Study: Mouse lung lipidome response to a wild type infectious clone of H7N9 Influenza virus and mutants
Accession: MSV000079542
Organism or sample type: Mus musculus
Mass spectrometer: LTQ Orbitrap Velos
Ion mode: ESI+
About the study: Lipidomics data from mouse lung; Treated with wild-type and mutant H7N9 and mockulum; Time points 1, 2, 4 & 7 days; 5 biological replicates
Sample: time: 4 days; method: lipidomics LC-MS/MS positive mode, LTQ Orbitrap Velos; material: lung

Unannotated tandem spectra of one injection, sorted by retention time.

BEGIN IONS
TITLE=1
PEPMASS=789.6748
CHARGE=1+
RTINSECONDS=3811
184.0127 999
184.9426 114
186.0498 21
605.6147 628
649.5844 73
666.6982 35
747.5892 35
772.8000 79
END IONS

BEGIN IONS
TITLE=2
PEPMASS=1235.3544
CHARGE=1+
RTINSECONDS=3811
429.0821 669
611.9343 259
829.6027 253
839.6727 308
845.6302 218
874.4332 228
897.6055 197
899.6908 307
918.9615 216
961.1498 203
980.5707 195
1106.8939 196
1154.7531 221
1187.3225 999
1201.3721 479
1202.1306 258
1218.1676 671
1218.9159 660
END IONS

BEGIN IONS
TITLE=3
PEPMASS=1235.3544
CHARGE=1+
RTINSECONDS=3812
321.1326 395
342.1062 398
429.1510 390
481.3181 269
519.3250 373
579.4601 311
815.6431 361
863.9716 317
919.7999 406
993.8069 244
1073.0688 243
1095.0018 231
1172.9916 320
1175.3619 409
1185.1569 631
1200.3748 248
1216.9744 999
1218.0236 441
END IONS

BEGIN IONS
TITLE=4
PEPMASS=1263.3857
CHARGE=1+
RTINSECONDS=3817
284.8370 193
324.8954 155
341.0737 997
355.1590 350
356.1056 294
429.1231 631
430.1745 555
446.0919 179
503.2616 354
504.2852 235
809.8011 214
824.8672 151
909.7107 173
1186.3645 774
1200.3931 999
1204.9620 157
1245.1871 231
1246.1329 332
END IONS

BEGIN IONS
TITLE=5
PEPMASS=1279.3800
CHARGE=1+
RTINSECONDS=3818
816.9015 363
825.9633 397
838.8108 797
928.1395 281
1019.0144 279
1027.7991 999
1068.4341 556
1075.5326 447
1175.4799 196
1190.9650 630
1206.0800 227
1216.4453 388
1218.4702 153
1220.0433 375
END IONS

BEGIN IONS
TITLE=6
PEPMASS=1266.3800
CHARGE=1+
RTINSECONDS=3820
266.9347 253
280.9430 392
282.0013 305
356.0965 266
357.0768 427
429.1442 999
430.3651 468
445.1321 257
503.9625 589
505.1306 472
506.1277 873
755.6322 271
1189.0924 568
1203.1764 741
1207.8169 275
1212.0665 287
1248.1443 509
1249.1520 509
END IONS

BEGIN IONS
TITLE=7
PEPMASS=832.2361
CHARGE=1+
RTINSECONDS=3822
149.0443 312
167.0547 79
184.0725 133
221.0835 399
225.0420 192
239.0940 197
266.9980 46
281.0501 330
285.0086 257
299.0607 425
341.0167 148
344.9750 107
355.0686 999
359.0274 240
400.9832 90
415.0352 225
418.9933 43
429.0877 48
END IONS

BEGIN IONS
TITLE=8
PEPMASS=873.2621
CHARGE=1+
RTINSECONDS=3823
124.1128 38
134.8626 38
143.1420 37
146.9806 72
170.0129 44
184.0724 999
188.9998 41
274.9685 120
327.8303 38
344.4103 41
361.7439 41
391.7154 37
413.8988 44
599.5051 62
689.5967 64
744.3254 42
768.7249 41
813.5833 46
END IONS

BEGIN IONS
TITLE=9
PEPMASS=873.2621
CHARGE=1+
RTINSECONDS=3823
184.0468 133
589.4990 53
599.6298 677
687.5950 126
688.7163 113
689.6093 56
690.7457 89
731.6769 173
732.9708 76
787.0533 55
811.8744 92
812.9393 183
813.6647 999
814.6499 518
829.6914 193
830.7736 86
854.8741 409
855.8306 241
END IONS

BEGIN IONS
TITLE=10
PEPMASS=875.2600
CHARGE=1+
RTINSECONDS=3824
120.9656 493
164.0076 746
184.0382 66
184.0723 539
211.9282 63
244.8198 61
300.3652 76
425.3964 70
426.4062 66
527.3432 78
634.2034 70
711.6255 202
712.6302 195
719.8675 64
733.6078 999
734.6100 841
787.7115 63
807.2534 64
END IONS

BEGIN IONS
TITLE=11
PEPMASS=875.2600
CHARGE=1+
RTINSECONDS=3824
184.0621 39
601.6238 156
689.9366 30
690.6068 36
733.6704 999
734.6245 489
735.5182 28
751.6605 38
752.8011 54
811.9434 29
815.7365 38
830.0416 56
831.5958 980
832.6326 512
833.6599 38
839.3162 39
856.7866 64
857.8263 60
END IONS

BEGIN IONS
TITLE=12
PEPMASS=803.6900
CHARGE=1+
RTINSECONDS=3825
184.0109 999
184.9860 240
185.9881 81
661.5880 30
662.6324 290
679.6833 25
743.4868 25
744.6561 26
747.2689 100
748.2390 32
759.6738 67
760.5839 117
784.7717 94
785.7018 233
END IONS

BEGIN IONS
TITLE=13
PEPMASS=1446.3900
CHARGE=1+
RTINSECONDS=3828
573.6224 81
599.6301 563
661.5086 60
718.6466 99
847.5837 124
873.6293 999
895.4462 65
950.0470 118
1016.7775 76
1242.5618 150
1297.6682 125
1406.8431 74
END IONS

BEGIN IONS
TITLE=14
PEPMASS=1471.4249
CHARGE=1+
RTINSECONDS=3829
429.1267 37
599.8169 284
601.6881 23
735.7311 36
744.4557 29
826.8292 28
847.7635 121
873.4777 999
875.0575 40
878.5997 32
900.4286 43
1416.9261 36
END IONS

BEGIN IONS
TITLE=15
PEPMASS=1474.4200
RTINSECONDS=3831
599.6215 247
601.6362 252
625.6943 43
627.7775 21
847.5726 70
849.6683 53
855.6161 43
857.0146 31
857.6333 49
873.5282 999
874.6279 127
875.6011 967
899.6432 38
1418.1626 21
END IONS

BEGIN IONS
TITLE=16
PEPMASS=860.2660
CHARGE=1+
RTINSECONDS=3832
120.9659 169
146.9813 103
164.0076 64
184.0725 493
207.9971 999
283.0214 49
652.5312 63
653.5480 94
674.5216 93
675.5270 169
677.5436 149
719.5803 65
747.2484 91
748.2537 99
772.4914 70
773.5166 57
803.3058 89
804.3057 161
END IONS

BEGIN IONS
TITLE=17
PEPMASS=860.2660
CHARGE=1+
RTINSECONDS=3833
207.9861 192
652.6504 146
653.6755 170
673.8107 148
674.5753 756
675.5431 851
677.6810 187
772.5532 435
773.5610 461
800.6184 298
801.5846 999
803.3944 570
804.4298 691
816.6956 211
817.7074 221
841.8564 462
842.8158 233
843.7373 135
END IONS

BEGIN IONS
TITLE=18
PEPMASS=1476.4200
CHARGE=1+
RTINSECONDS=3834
575.3544 47
599.6678 142
600.6403 300
601.5798 190
602.6642 125
603.7130 73
850.5535 66
856.4198 75
858.6724 68
873.5951 254
874.5211 773
875.5662 999
876.5555 748
877.5955 521
901.7161 57
902.4614 59
903.4574 52
1415.5679 49
END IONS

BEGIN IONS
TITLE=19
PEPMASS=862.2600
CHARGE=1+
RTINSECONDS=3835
95.0854 62
120.9658 247
146.9809 187
184.0720 553
207.9970 999
210.9509 62
251.1035 55
307.7736 51
355.1318 55
355.8547 60
608.0342 51
614.6078 57
655.5649 156
677.5369 182
678.6159 311
679.5406 53
679.6268 113
832.3187 60
END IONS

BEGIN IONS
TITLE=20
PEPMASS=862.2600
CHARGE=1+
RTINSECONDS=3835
207.9862 193
474.4101 106
655.6559 231
676.7153 85
677.6907 510
679.7913 189
721.7635 74
764.6740 116
774.8098 89
775.5873 375
799.0443 73
801.7982 95
802.6847 999
803.7394 973
805.5209 73
816.9288 97
843.8666 149
844.8043 207
END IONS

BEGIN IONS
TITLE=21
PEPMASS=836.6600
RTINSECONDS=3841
651.6046 171
652.6699 42
653.6682 38
776.7036 999
777.6140 740
778.4325 34
END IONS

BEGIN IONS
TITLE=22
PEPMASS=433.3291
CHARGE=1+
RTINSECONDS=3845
85.0993 300
99.1252 129
127.0865 567
141.0992 610
148.9760 176
208.9155 60
211.0098 51
275.0955 999
287.8839 44
289.1466 835
293.1784 260
307.1653 277
318.9936 75
320.9313 481
321.9150 57
322.9994 325
415.3759 167
416.3900 65
END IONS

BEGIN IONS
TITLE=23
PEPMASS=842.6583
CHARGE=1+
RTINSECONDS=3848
183.9601 999
657.5929 254
701.7493 38
757.6023 116
782.5941 38
783.6772 66
784.7369 58
823.9473 36
824.8206 83
END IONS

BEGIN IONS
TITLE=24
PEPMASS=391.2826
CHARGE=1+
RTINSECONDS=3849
113.0463 344
148.9665 988
166.9618 215
261.0011 202
279.1078 999
331.2077 22
373.2777 112
END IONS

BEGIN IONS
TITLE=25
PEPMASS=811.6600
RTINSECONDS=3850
184.0582 320
392.3544 24
420.4489 26
626.6152 30
627.6229 39
628.6259 77
670.6976 146
750.8141 48
751.6838 661
752.6530 999
753.7220 51
793.7754 65
END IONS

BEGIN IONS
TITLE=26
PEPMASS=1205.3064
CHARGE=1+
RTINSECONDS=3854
371.1547 419
445.3738 464
446.1809 468
501.5276 454
841.1415 412
914.6375 375
949.1569 497
974.9368 381
997.7468 419
1024.1008 421
1117.1842 606
1118.1304 404
1122.9207 462
1125.0732 369
1145.8547 631
1188.0070 999
1189.2395 396
1190.1348 787
END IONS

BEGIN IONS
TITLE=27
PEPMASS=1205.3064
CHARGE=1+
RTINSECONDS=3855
341.0445 187
345.0025 191
355.1702 221
371.2825 317
372.1439 235
429.0623 252
430.2468 173
446.1522 253
543.2312 241
809.7163 197
836.6331 309
948.6177 262
975.8688 221
983.5813 293
1117.6958 184
1145.7194 175
1178.6010 171
1187.2454 999
END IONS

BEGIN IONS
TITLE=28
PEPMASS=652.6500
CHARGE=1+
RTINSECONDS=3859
297.3629 43
311.3545 31
589.5734 55
607.6171 78
616.5743 30
634.6702 999
635.5246 99
END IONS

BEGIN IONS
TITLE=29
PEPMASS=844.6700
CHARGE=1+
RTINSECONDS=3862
183.9745 484
184.9565 125
185.9759 39
194.9475 117
562.5027 47
587.3954 55
588.4545 116
616.6084 39
632.7700 64
650.7333 56
659.6223 999
703.6884 98
784.8000 101
785.5824 170
786.7358 57
808.7806 46
825.8599 77
826.7858 329
END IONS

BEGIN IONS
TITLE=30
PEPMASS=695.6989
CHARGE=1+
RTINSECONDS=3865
311.2962 106
414.3360 204
438.4434 251
439.3391 677
551.6825 103
552.6186 129
571.4936 553
583.4211 75
597.5907 442
604.6447 100
632.6501 155
635.4879 180
636.4274 74
639.4314 130
650.5574 563
659.5662 90
677.6565 999
678.5612 153
END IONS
